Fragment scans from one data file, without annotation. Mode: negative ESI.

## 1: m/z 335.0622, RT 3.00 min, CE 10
above 70% of base peak: 267.074
30-70%: 335.062

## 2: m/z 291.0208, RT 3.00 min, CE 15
above 70% of base peak: 291.020
below 10%: 211.063 / 226.988

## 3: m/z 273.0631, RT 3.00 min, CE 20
above 70% of base peak: 215.104
below 10%: 155.082 / 173.093 / 273.063

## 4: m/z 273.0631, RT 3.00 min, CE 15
above 70% of base peak: 215.104
10-30%: 273.063

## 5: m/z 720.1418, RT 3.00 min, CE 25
above 70% of base peak: 96.958
below 10%: 357.092

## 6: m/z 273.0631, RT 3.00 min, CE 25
above 70% of base peak: 215.104
10-30%: 155.083 / 173.093
below 10%: 171.114

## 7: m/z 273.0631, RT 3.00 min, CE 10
above 70% of base peak: 215.104 / 273.062

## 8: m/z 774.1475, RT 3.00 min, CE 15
above 70% of base peak: 445.092
30-70%: 328.046
10-30%: 269.060

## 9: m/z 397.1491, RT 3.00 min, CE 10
above 70% of base peak: 181.037

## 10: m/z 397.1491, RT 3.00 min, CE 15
above 70% of base peak: 181.037

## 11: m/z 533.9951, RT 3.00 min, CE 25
above 70% of base peak: 96.959
10-30%: 184.866 / 392.037 / 490.004
below 10%: 411.018 / 412.025

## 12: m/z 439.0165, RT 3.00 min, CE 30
above 70% of base peak: 96.959
30-70%: 240.051
10-30%: 110.024 / 128.034 / 289.056
below 10%: 113.023 / 302.051

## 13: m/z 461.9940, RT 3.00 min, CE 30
above 70% of base peak: 238.033 / 342.043
30-70%: 96.959
10-30%: 168.027 / 194.043 / 357.983
below 10%: 111.008 / 213.001 / 324.033 / 343.047

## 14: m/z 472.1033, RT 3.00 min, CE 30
above 70% of base peak: 88.987 / 260.140
30-70%: 166.097 / 269.970 / 338.117
10-30%: 96.959 / 243.113 / 304.129 / 360.099 / 392.037

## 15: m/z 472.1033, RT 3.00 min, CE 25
above 70% of base peak: 88.987 / 260.139 / 338.117
30-70%: 269.970 / 392.037
10-30%: 96.959 / 166.097 / 243.113 / 304.129 / 360.099

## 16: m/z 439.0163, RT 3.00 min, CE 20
above 70% of base peak: 96.959
10-30%: 240.051 / 302.051 / 439.016
below 10%: 289.056 / 319.066 / 320.062 / 340.949 / 342.043 / 409.005

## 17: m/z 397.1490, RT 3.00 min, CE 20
above 70% of base peak: 181.037

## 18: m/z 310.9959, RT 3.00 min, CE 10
above 70% of base peak: 310.995
30-70%: 181.037
below 10%: 264.989 / 283.000

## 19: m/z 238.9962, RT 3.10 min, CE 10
above 70% of base peak: 181.037
10-30%: 203.019 / 238.996

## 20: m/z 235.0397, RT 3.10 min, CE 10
above 70% of base peak: 235.039
below 10%: 234.870

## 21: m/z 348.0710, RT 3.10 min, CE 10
above 70% of base peak: 348.070

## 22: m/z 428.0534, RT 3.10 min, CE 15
above 70% of base peak: 246.008

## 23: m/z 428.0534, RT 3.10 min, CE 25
above 70% of base peak: 246.008
10-30%: 166.051

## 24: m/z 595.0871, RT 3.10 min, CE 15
above 70% of base peak: 246.008

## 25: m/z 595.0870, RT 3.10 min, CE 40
above 70% of base peak: 166.051 / 246.008

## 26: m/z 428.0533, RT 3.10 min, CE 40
above 70% of base peak: 166.051
10-30%: 246.008

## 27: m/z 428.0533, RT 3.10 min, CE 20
above 70% of base peak: 246.008
below 10%: 166.051

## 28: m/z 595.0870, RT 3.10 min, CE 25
above 70% of base peak: 246.008
below 10%: 166.051

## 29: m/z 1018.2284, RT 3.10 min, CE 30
above 70% of base peak: 364.035
10-30%: 168.982 / 222.993 / 389.004
below 10%: 210.993 / 224.972 / 225.008 / 265.003 / 284.993 / 540.068

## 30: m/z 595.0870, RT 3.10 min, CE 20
above 70% of base peak: 246.008

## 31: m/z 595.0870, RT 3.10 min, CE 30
above 70% of base peak: 246.008
10-30%: 166.051

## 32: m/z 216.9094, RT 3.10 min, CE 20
above 70% of base peak: 96.960
below 10%: 216.909

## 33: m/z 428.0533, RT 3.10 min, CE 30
above 70% of base peak: 246.008
30-70%: 166.051

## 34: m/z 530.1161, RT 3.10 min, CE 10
above 70% of base peak: 181.037 / 530.115

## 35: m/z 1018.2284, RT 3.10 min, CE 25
above 70% of base peak: 364.035
10-30%: 389.004 / 540.068
below 10%: 168.982 / 222.993 / 284.993

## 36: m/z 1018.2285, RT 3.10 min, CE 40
above 70% of base peak: 168.982 / 364.036
30-70%: 222.993
10-30%: 140.987 / 194.998 / 206.014 / 210.993 / 224.972 / 248.025 / 302.035

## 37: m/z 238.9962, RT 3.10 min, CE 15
above 70% of base peak: 181.037
below 10%: 203.019

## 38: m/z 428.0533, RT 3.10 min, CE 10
above 70% of base peak: 246.008

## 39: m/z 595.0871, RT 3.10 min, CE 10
above 70% of base peak: 246.008
below 10%: 595.086

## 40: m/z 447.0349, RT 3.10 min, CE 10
above 70% of base peak: 447.033
below 10%: 181.037

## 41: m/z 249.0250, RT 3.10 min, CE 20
above 70% of base peak: 181.037
below 10%: 169.014

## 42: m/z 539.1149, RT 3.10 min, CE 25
above 70% of base peak: 181.037
30-70%: 357.069

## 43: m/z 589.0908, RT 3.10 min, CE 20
above 70% of base peak: 385.063
10-30%: 181.037 / 407.046

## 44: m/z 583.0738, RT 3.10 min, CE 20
above 70% of base peak: 583.072
10-30%: 181.037 / 379.051
below 10%: 401.029 / 419.039 / 428.039 / 444.034

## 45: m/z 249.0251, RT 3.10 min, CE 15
above 70% of base peak: 181.037

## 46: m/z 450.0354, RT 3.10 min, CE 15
above 70% of base peak: 181.037
10-30%: 246.008
below 10%: 450.035

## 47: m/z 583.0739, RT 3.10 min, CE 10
above 70% of base peak: 583.072
below 10%: 181.037 / 379.051 / 385.063 / 401.035

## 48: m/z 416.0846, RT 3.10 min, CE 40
above 70% of base peak: 88.988
10-30%: 60.993
below 10%: 148.910 / 264.995

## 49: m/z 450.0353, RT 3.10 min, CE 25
above 70% of base peak: 181.037
30-70%: 246.008
below 10%: 166.051

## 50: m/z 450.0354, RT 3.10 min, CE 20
above 70% of base peak: 181.037
30-70%: 246.008

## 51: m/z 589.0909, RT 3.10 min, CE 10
above 70% of base peak: 385.063
10-30%: 589.089
below 10%: 407.045

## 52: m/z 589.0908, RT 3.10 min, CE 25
above 70% of base peak: 181.037 / 385.063
10-30%: 407.046

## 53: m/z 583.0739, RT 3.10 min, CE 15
above 70% of base peak: 583.072
10-30%: 379.051
below 10%: 181.037 / 385.063 / 401.032

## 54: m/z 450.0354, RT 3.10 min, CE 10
above 70% of base peak: 181.037
30-70%: 450.034
10-30%: 246.008

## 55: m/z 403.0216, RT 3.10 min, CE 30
above 70% of base peak: 220.976
10-30%: 141.019
below 10%: 139.004 / 181.037 / 207.072

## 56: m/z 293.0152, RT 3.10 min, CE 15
above 70% of base peak: 181.037 / 203.019

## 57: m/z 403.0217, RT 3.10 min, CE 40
above 70% of base peak: 141.019
30-70%: 220.976
10-30%: 113.024 / 139.004 / 181.037
below 10%: 123.009 / 162.079

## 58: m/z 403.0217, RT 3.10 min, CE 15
above 70% of base peak: 220.976
below 10%: 181.037

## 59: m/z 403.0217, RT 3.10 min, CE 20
above 70% of base peak: 220.976
below 10%: 181.037

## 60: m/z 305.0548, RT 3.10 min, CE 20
above 70% of base peak: 137.035
10-30%: 305.054
below 10%: 96.959 / 138.038 / 269.078

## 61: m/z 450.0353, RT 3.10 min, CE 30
above 70% of base peak: 181.037
30-70%: 246.008
10-30%: 166.051

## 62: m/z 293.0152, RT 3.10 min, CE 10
above 70% of base peak: 203.019
30-70%: 181.037
10-30%: 293.014

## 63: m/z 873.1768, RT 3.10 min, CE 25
above 70% of base peak: 333.016
30-70%: 364.035 / 395.016
10-30%: 181.037 / 236.994 / 291.005 / 292.984 / 540.068 / 546.079
below 10%: 351.026

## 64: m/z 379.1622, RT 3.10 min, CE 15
above 70% of base peak: 379.161
below 10%: 181.037

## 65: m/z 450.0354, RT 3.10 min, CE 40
above 70% of base peak: 181.037
30-70%: 166.051
10-30%: 138.031 / 246.008

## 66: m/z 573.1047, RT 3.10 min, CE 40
above 70% of base peak: 166.051 / 246.008
below 10%: 124.040

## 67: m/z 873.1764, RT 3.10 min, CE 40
above 70% of base peak: 236.994
30-70%: 181.037 / 291.005 / 333.016 / 364.035
10-30%: 168.982 / 279.005 / 292.984 / 293.021 / 310.995

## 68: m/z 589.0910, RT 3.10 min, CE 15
above 70% of base peak: 385.063
below 10%: 181.036 / 407.045

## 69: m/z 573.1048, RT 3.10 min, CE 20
above 70% of base peak: 246.008
below 10%: 166.051

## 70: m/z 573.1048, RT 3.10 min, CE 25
above 70% of base peak: 246.008
10-30%: 166.051

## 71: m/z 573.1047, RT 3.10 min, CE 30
above 70% of base peak: 246.008
10-30%: 166.051

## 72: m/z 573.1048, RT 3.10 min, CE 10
above 70% of base peak: 246.008

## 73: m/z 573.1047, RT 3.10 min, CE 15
above 70% of base peak: 246.008

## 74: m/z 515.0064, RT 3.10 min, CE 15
above 70% of base peak: 246.008

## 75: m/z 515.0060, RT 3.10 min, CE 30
above 70% of base peak: 246.008
10-30%: 166.051

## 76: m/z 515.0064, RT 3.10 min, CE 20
above 70% of base peak: 246.008

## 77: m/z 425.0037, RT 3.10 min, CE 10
above 70% of base peak: 181.037
30-70%: 425.004
below 10%: 326.089

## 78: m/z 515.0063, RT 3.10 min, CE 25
above 70% of base peak: 246.008
below 10%: 166.051

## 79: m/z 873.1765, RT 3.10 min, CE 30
above 70% of base peak: 333.016
30-70%: 181.037 / 364.035
10-30%: 236.994 / 279.005 / 291.005 / 292.984 / 293.021 / 310.995 / 395.016

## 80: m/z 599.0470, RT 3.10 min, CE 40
above 70% of base peak: 277.962 / 417.000
30-70%: 295.973
10-30%: 181.037 / 261.967 / 279.978 / 304.973
below 10%: 166.051 / 206.961 / 435.011

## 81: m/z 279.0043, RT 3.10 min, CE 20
above 70% of base peak: 96.959

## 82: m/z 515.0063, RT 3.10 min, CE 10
above 70% of base peak: 246.008
below 10%: 515.005

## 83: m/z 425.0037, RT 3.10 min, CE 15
above 70% of base peak: 181.037
below 10%: 425.008

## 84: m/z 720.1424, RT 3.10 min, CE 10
above 70% of base peak: 720.141
30-70%: 96.959
below 10%: 216.908 / 599.194 / 622.174

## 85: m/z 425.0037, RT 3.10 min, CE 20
above 70% of base peak: 181.037
below 10%: 425.009

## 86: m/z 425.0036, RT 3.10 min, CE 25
above 70% of base peak: 181.037
below 10%: 407.045 / 425.009

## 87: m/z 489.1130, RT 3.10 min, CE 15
above 70% of base peak: 181.037
10-30%: 187.025

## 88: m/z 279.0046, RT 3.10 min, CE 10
above 70% of base peak: 96.960
below 10%: 279.004

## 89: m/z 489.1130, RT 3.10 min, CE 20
above 70% of base peak: 181.037
10-30%: 187.025

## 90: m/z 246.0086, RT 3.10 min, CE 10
above 70% of base peak: 246.008
below 10%: 166.051

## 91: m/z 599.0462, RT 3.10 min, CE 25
above 70% of base peak: 417.001
below 10%: 181.037 / 246.008 / 248.003 / 435.011

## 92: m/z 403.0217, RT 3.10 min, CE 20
above 70% of base peak: 220.976
10-30%: 385.031 / 403.017
below 10%: 181.037 / 206.068 / 207.073 / 237.981

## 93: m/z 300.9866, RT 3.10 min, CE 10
above 70% of base peak: 181.036 / 300.986
below 10%: 182.040

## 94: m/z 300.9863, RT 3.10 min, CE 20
above 70% of base peak: 181.036
below 10%: 182.040

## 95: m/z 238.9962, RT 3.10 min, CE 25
above 70% of base peak: 181.037
below 10%: 203.019

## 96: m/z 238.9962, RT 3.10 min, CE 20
above 70% of base peak: 181.037
below 10%: 203.019

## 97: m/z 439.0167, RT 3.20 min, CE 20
above 70% of base peak: 96.959
10-30%: 319.066 / 439.016
below 10%: 324.081

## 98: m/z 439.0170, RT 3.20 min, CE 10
above 70% of base peak: 439.016
10-30%: 96.959
below 10%: 319.067 / 341.049 / 422.081

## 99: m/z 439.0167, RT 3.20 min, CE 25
above 70% of base peak: 96.959
10-30%: 319.067
below 10%: 324.081 / 439.016

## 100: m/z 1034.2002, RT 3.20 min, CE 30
above 70% of base peak: 380.007
30-70%: 184.954
10-30%: 226.965 / 246.954 / 280.975 / 288.965 / 398.018 / 452.029
below 10%: 342.976 / 531.071

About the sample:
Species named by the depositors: Homo sapiens
Study: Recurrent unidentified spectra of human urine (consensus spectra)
